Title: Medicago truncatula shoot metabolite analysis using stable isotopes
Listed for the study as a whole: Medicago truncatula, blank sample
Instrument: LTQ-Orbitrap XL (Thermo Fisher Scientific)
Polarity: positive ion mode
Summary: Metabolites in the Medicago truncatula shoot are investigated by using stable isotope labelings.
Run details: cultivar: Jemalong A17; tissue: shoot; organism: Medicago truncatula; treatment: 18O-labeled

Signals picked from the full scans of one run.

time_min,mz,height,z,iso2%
21.91,419.123,2.8e5,-,-
21.91,659.284,1.9e5,1,75
21.91,657.280,1.2e5,1,-
21.94,580.205,2.2e5,1,73
21.94,518.216,2.1e5,1,28
21.94,405.151,1.6e5,-,-
21.94,578.201,1.6e5,1,-
21.94,516.212,1.3e5,1,-
21.94,407.155,1.2e5,-,-
21.94,318.191,1.0e5,1,-
21.97,471.269,1.7e5,-,-
22.01,431.098,3.4e5,1,-
22.01,555.137,2.9e5,1,15
22.01,693.314,2.1e5,1,-
22.01,553.133,1.4e5,1,-
22.04,331.164,4.4e5,1,-
22.04,349.175,1.3e5,-,-
22.04,417.176,1.1e5,-,-
22.07,410.191,3.2e5,1,-
22.07,355.139,2.2e5,-,-
22.07,415.146,1.9e5,-,-
22.07,418.171,1.4e5,-,-
22.11,552.222,1.9e5,1,-
22.11,184.003,1.1e5,-,-
22.15,498.257,4.3e5,1,-
22.15,496.253,3.4e5,1,-
22.15,481.231,2.7e5,1,-
22.15,461.216,2.6e5,1,31
22.15,479.226,2.2e5,1,-
22.15,623.241,2.0e5,-,-
22.15,471.135,1.9e5,-,-
22.15,320.107,1.9e5,-,-
22.15,503.213,1.6e5,-,-
22.15,616.282,1.2e5,-,-
22.15,501.208,1.2e5,-,-
22.15,459.212,1.2e5,1,-
22.18,339.093,1.7e5,-,-
22.18,494.238,1.3e5,-,-
22.18,520.232,1.1e5,-,-
22.22,529.240,5.8e5,1,12
22.22,503.249,4.5e5,1,-
22.22,527.236,4.2e5,1,-
22.22,273.106,3.4e5,-,-
22.22,272.104,2.7e5,2,-
22.22,471.187,2.5e5,1,15
22.22,244.118,1.5e5,-,-
22.22,375.215,1.4e5,-,-
22.22,511.209,1.1e5,-,-
22.26,488.213,1.2e5,-,-
22.26,149.142,1.1e5,-,-
22.29,480.201,4.8e5,1,7
22.29,318.147,3.9e5,1,-
22.29,431.098,2.3e5,-,-
22.29,502.183,1.8e5,-,-
22.29,316.143,1.7e5,-,-
22.29,478.196,1.7e5,-,-
22.32,454.206,1.9e5,-,-
22.32,373.150,1.1e5,1,-
22.32,578.328,1.1e5,-,-
22.35,218.075,5.1e5,2,-
22.35,377.181,4.2e5,1,-
22.35,477.211,2.4e5,1,65
22.35,587.152,2.0e5,-,-
22.35,435.143,1.4e5,1,-
22.35,585.148,1.2e5,-,-
22.35,217.073,1.2e5,-,-
22.35,475.207,1.1e5,1,-
22.38,412.218,4.5e5,1,-
22.38,636.312,3.4e5,1,-
22.38,231.050,3.2e5,-,-
22.38,321.145,3.2e5,1,-
22.38,223.571,2.9e5,2,-
22.38,119.107,2.8e5,-,-
22.38,417.174,2.5e5,1,-
22.38,619.286,1.8e5,-,-
22.38,345.131,1.5e5,-,-
22.38,780.376,1.4e5,-,-
22.38,457.232,1.3e5,-,-
22.38,198.036,1.2e5,-,-
22.38,442.254,1.2e5,-,-
22.38,641.267,1.1e5,-,-
22.42,379.100,3.4e5,-,-
22.42,714.334,2.1e5,1,-
22.42,697.308,1.9e5,-,-
22.42,607.238,1.6e5,-,-
22.46,309.158,1.5e5,-,-
22.46,409.138,1.5e5,-,-
22.49,623.125,6.2e5,1,-
22.49,530.245,5.2e5,1,-
22.49,629.138,1.9e5,1,-
22.49,535.201,1.3e5,-,-
22.49,525.188,1.3e5,-,-
22.52,611.150,1.5e5,1,33
22.56,498.257,1.1e5,-,-
22.56,383.182,1.1e5,-,-
22.60,705.290,4.6e5,1,106
22.60,703.285,2.1e5,1,-
22.60,550.242,1.5e5,-,-
22.60,203.057,1.1e5,-,-
22.64,366.176,5.0e5,1,12
